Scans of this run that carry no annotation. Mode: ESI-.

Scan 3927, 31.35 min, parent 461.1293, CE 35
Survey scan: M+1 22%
peak 417.1296 3
peak 355.1095 100
peak 337.1512 56
peak 193.0787 16

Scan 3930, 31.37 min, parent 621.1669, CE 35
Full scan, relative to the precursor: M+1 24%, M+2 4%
peak 577.3391 100
peak 575.0584 4
peak 533.1820 3
peak 513.3128 2
peak 329.1670 8

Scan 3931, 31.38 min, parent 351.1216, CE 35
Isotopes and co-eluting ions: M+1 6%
peak 333.1494 29
peak 321.1712 6
peak 307.0316 16
peak 305.2514 5
peak 303.2229 13
peak 291.1989 69
peak 289.1451 100
peak 277.2482 6
peak 271.1879 2
peak 261.1011 19
peak 259.1549 10
peak 231.1781 12
peak 189.0471 49
peak 184.0090 4
peak 183.1241 3
peak 171.1178 2
peak 169.9475 3
peak 138.0428 4

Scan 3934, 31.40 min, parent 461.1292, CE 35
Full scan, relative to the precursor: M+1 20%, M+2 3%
peak 417.3233 5
peak 355.1908 100
peak 337.1257 57
peak 192.9734 15
peak 160.9453 3

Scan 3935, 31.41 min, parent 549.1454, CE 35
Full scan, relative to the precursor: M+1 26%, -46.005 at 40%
peak 531.1168 3
peak 505.3517 5
peak 503.2099 4
peak 429.0654 6
peak 411.2023 2
peak 387.1459 100
peak 369.1118 24
peak 355.0277 3
peak 333.2242 2
peak 267.1046 24
peak 249.1335 56

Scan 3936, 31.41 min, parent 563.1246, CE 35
peak 519.2277 100

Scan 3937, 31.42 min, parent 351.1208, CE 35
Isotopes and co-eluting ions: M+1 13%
peak 332.9641 47
peak 321.2842 7
peak 307.1072 16
peak 305.2219 6
peak 303.1942 12
peak 291.1332 71
peak 289.0712 100
peak 277.1379 8
peak 261.2032 28
peak 259.1719 9
peak 231.1688 10
peak 189.0412 52
peak 184.1145 6
peak 183.2014 4
peak 138.0440 5

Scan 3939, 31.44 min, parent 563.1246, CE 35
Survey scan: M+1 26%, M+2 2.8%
peak 519.3282 100

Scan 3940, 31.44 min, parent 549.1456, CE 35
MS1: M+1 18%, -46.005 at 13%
peak 531.4389 4
peak 505.1385 6
peak 503.2463 3
peak 433.3759 3
peak 428.9214 4
peak 387.1737 100
peak 369.2509 21
peak 298.9880 3
peak 267.1705 12
peak 249.0891 54

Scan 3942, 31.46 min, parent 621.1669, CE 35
peak 603.0676 6
peak 585.5858 6
peak 577.3065 100
peak 573.1943 3
peak 329.2251 3

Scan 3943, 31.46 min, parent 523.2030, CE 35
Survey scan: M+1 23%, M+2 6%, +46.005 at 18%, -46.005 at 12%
peak 514.3666 4
peak 505.3178 60
peak 504.0757 15
peak 493.9813 4
peak 487.2181 4
peak 480.3560 5
peak 479.1860 34
peak 477.2692 100
peak 465.4551 2
peak 463.3411 11
peak 461.2383 20
peak 460.1202 7
peak 449.4999 4
peak 447.2924 4
peak 443.1440 28
peak 437.1555 11
peak 421.2905 2
peak 406.1117 4
peak 403.2990 12
peak 383.0611 2
peak 377.4553 4
peak 376.1586 7
peak 361.2986 10
peak 360.2125 3
peak 359.1373 27
peak 347.1642 4
peak 343.2015 6
peak 299.0951 4
peak 269.2755 4
peak 264.9661 4
peak 174.9026 6

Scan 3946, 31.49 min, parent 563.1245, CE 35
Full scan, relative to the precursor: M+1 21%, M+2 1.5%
peak 546.3906 4
peak 520.1528 100

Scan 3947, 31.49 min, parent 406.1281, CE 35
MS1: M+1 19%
peak 388.1674 45
peak 362.1474 5
peak 360.1437 2
peak 306.1919 67
peak 288.1934 6
peak 277.0940 7
peak 272.1382 100
peak 254.1485 77
peak 242.0701 6
peak 241.0335 12
peak 210.1242 6
peak 178.9588 10
peak 143.0345 7
peak 127.9670 4

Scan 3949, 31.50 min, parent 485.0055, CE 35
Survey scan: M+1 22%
peak 441.2998 8
peak 440.2608 57
peak 439.0980 5
peak 405.1252 100
peak 321.0920 3

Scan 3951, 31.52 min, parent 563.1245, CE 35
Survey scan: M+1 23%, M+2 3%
peak 520.1762 100

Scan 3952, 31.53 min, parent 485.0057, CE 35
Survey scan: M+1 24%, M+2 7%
peak 441.2777 4
peak 440.2617 35
peak 439.4101 4
peak 405.1327 100
peak 321.1526 3

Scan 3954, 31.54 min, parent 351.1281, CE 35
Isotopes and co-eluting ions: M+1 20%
peak 333.0254 17
peak 321.1394 3
peak 307.1516 8
peak 305.1877 3
peak 303.1675 4
peak 291.1935 82
peak 289.0827 42
peak 277.1114 2
peak 261.1715 22
peak 259.1032 4
peak 231.0643 20
peak 213.0430 3
peak 189.0634 100
peak 171.0905 3
peak 127.0962 5

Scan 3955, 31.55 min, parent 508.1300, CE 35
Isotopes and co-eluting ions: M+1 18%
peak 489.8580 4
peak 464.4164 8
peak 463.2858 4
peak 462.2559 22
peak 461.1643 4
peak 449.3609 3
peak 445.2257 100
peak 427.9827 3
peak 405.0970 7
peak 402.3029 3
peak 393.3419 2
peak 339.3494 8

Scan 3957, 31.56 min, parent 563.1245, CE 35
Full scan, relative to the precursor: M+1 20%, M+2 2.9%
peak 547.3328 4
peak 521.3765 47
peak 520.7443 9
peak 519.0916 5
peak 357.1735 100

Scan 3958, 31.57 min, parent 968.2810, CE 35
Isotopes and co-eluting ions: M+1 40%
peak 950.2697 50
peak 924.4827 31
peak 923.8812 6
peak 906.3973 16
peak 875.2056 6
peak 839.2325 23
peak 795.3741 10
peak 695.3558 100
peak 651.3214 23
peak 616.2458 3
peak 533.3374 3
peak 515.0692 2
peak 272.1422 2

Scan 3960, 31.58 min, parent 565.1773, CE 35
peak 547.3181 4
peak 521.2642 92
peak 519.3696 10
peak 469.2256 4
peak 357.2759 100

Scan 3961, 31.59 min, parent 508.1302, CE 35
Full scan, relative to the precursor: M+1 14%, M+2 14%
peak 498.6714 2
peak 491.4029 4
peak 490.2309 5
peak 489.2716 5
peak 477.5213 2
peak 472.1994 2
peak 464.1432 19
peak 462.1902 17
peak 447.1505 3
peak 446.1870 4
peak 445.2488 100
peak 436.4830 2
peak 428.2425 8
peak 421.3454 3
peak 420.0086 5
peak 418.3349 3
peak 417.2623 2
peak 410.4869 7
peak 405.2588 12
peak 345.0450 3
peak 344.1938 8
peak 342.9651 4
peak 339.2754 16
peak 328.0505 2
peak 195.1010 3

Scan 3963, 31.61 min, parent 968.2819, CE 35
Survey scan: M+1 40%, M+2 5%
peak 950.3558 59
peak 924.4068 55
peak 906.3737 17
peak 841.7408 2
peak 839.3928 50
peak 795.3665 12
peak 695.3041 100
peak 651.3074 15
peak 616.4122 4
peak 533.1716 6
peak 515.4575 3
peak 306.0963 2
peak 272.0787 3

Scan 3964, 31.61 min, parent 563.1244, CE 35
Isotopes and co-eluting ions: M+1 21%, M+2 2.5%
peak 547.2037 3
peak 521.2422 88
peak 520.5085 14
peak 519.1705 8
peak 357.2796 100
peak 323.1766 3

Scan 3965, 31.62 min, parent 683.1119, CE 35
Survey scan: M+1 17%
peak 639.2330 93
peak 597.1747 5
peak 587.3239 7
peak 477.4604 2
peak 326.9323 4
peak 306.2798 10
peak 283.1241 100

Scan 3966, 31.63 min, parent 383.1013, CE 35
peak 374.0791 5
peak 365.2777 9
peak 364.6652 5
peak 361.8934 4
peak 347.3834 6
peak 337.2615 23
peak 336.2154 2
peak 323.2446 8
peak 298.7819 3
peak 283.2358 3
peak 260.8998 3
peak 247.2749 3
peak 241.1455 2
peak 221.0355 53
peak 217.0527 2
peak 203.0532 14
peak 181.1538 3
peak 120.9071 100

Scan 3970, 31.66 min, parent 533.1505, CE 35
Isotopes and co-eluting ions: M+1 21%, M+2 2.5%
peak 515.2032 28
peak 489.1787 5
peak 472.3513 2
peak 471.2857 8
peak 420.7967 3
peak 357.2968 9
peak 337.2241 27
peak 319.1526 3
peak 195.0183 100
peak 181.1122 2
peak 177.2217 2
peak 174.9962 4

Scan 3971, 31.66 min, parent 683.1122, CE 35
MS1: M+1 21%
peak 664.3498 3
peak 639.1651 87
peak 597.0804 3
peak 587.1412 3
peak 327.0868 7
peak 307.2296 2
peak 306.0329 5
peak 283.0038 100

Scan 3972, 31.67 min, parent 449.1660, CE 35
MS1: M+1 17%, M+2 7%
peak 432.4500 3
peak 431.2601 30
peak 430.3033 13
peak 423.8323 6
peak 417.4895 4
peak 413.3088 16
peak 405.1444 100
peak 403.3099 34
peak 389.0206 19
peak 386.3019 3
peak 363.3512 7
peak 361.1820 22
peak 359.4246 11
peak 351.1729 40
peak 333.1445 12
peak 320.2326 3
peak 319.2485 5
peak 317.2265 20
peak 315.3234 10
peak 303.1253 5
peak 287.2856 10
peak 285.0513 12
peak 274.8877 4
peak 272.3373 4
peak 255.1724 11
peak 254.2072 17
peak 241.1938 9
peak 220.8573 46
peak 207.1638 3
peak 199.1098 6
peak 181.2295 13
peak 178.9513 6
peak 177.1534 6
peak 163.0065 17
peak 161.0103 13
peak 153.1670 16

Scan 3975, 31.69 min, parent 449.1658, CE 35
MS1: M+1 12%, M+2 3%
peak 431.2827 30
peak 429.2585 6
peak 422.3344 9
peak 416.2004 5
peak 415.2549 10
peak 411.2730 6
peak 405.7581 19
peak 405.1147 100
peak 403.0676 42
peak 389.1962 8
peak 387.1577 6
peak 369.2126 10
peak 363.0902 19
peak 361.1857 22
peak 353.2059 23
peak 351.2755 29
peak 327.2476 14
peak 324.1949 7
peak 320.0416 6
peak 319.3247 7
peak 315.2091 15
peak 300.2603 5
peak 287.0349 9
peak 273.1346 15
peak 269.2764 16
peak 268.0995 8
peak 233.1455 9
peak 220.9860 16
peak 219.8842 12
peak 210.0860 6
peak 189.0453 7
peak 184.8082 7
peak 163.0716 22
peak 161.0642 6
peak 153.0616 12
peak 143.0410 11

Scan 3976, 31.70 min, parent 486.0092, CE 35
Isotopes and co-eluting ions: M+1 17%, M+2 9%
peak 406.1403 89
peak 405.1219 100
peak 321.0214 5
peak 306.2622 6

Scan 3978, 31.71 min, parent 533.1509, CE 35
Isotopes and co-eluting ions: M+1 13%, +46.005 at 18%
peak 517.2610 3
peak 515.3295 45
peak 495.4506 2
peak 489.2642 13
peak 488.1503 5
peak 487.3333 16
peak 473.4137 4
peak 471.2647 17
peak 459.2584 2
peak 453.2510 7
peak 449.2354 3
peak 447.0224 3
peak 443.0961 5
peak 438.4202 3
peak 429.1643 4
peak 413.2418 3
peak 401.0526 2
peak 397.4297 3
peak 395.2155 4
peak 387.0160 2
peak 379.1808 2
peak 369.1688 4
peak 357.2310 8
peak 355.2689 14
peak 337.1432 47
peak 327.1954 3
peak 293.2275 14
peak 290.1000 6
peak 277.2872 4
peak 275.2014 5
peak 269.1628 2
peak 263.2949 5
peak 237.2074 2
peak 195.1222 100
peak 193.0090 11
peak 180.9625 2

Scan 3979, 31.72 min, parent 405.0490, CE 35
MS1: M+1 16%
peak 361.2327 7
peak 325.2827 2
peak 241.0645 100
peak 162.9943 2

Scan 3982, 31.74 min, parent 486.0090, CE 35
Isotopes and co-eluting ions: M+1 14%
peak 406.2128 31
peak 405.1091 100
peak 321.0846 4
peak 306.1020 3

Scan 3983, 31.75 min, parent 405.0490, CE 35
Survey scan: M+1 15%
peak 361.2561 5
peak 241.0064 100

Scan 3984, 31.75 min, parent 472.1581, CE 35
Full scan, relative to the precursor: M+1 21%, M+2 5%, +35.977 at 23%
peak 454.1954 22
peak 429.3336 17
peak 428.2500 3
peak 411.2055 9
peak 404.2390 100
peak 385.2374 9
peak 343.1109 24
peak 300.1307 43

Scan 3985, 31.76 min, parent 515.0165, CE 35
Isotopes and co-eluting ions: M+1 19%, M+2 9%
peak 497.1924 3
peak 479.3076 2
peak 477.4244 3
peak 469.2410 16
peak 435.2164 100
peak 241.1644 3

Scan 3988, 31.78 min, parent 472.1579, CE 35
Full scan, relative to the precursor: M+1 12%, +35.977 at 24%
peak 454.2830 22
peak 429.3189 15
peak 428.2876 2
peak 411.1569 9
peak 404.2400 100
peak 386.2788 2
peak 385.3164 6
peak 343.1800 25
peak 300.1162 41

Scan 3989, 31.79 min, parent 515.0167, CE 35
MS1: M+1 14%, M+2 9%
peak 497.3104 5
peak 496.4948 6
peak 480.4788 2
peak 479.4254 4
peak 477.3563 3
peak 469.3579 14
peak 435.2139 100
peak 241.0676 2

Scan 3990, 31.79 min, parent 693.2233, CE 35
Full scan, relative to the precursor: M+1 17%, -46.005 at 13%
peak 675.4550 14
peak 674.7598 32
peak 663.2917 7
peak 649.3358 100
peak 648.2519 12
peak 647.2735 19
peak 633.2148 12
peak 631.5029 15
peak 605.2741 16
peak 603.4847 42
peak 587.4102 19
peak 565.3974 20
peak 555.0298 18
peak 540.1800 28
peak 531.2915 10
peak 513.4272 21
peak 505.2692 19
peak 503.2937 8
peak 499.6579 11
peak 487.3026 36
peak 477.3932 26
peak 468.8954 25
peak 457.4530 8
peak 401.2863 12
peak 383.0781 6
peak 351.2164 7
peak 333.1792 9
peak 304.7724 69
peak 292.9949 12
peak 283.9257 6
peak 262.9967 16
peak 253.3116 20
peak 248.9053 32
peak 232.2127 9
peak 221.2443 33
peak 214.9873 14

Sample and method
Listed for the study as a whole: Petroselinum crispum, blank sample
MS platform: LTQ-FT (Thermo Fisher Scientific)
Run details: cultivar: Paramount; tissue: root; organism: Petroselinum crispum
Data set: LC-MS analysis of parsley
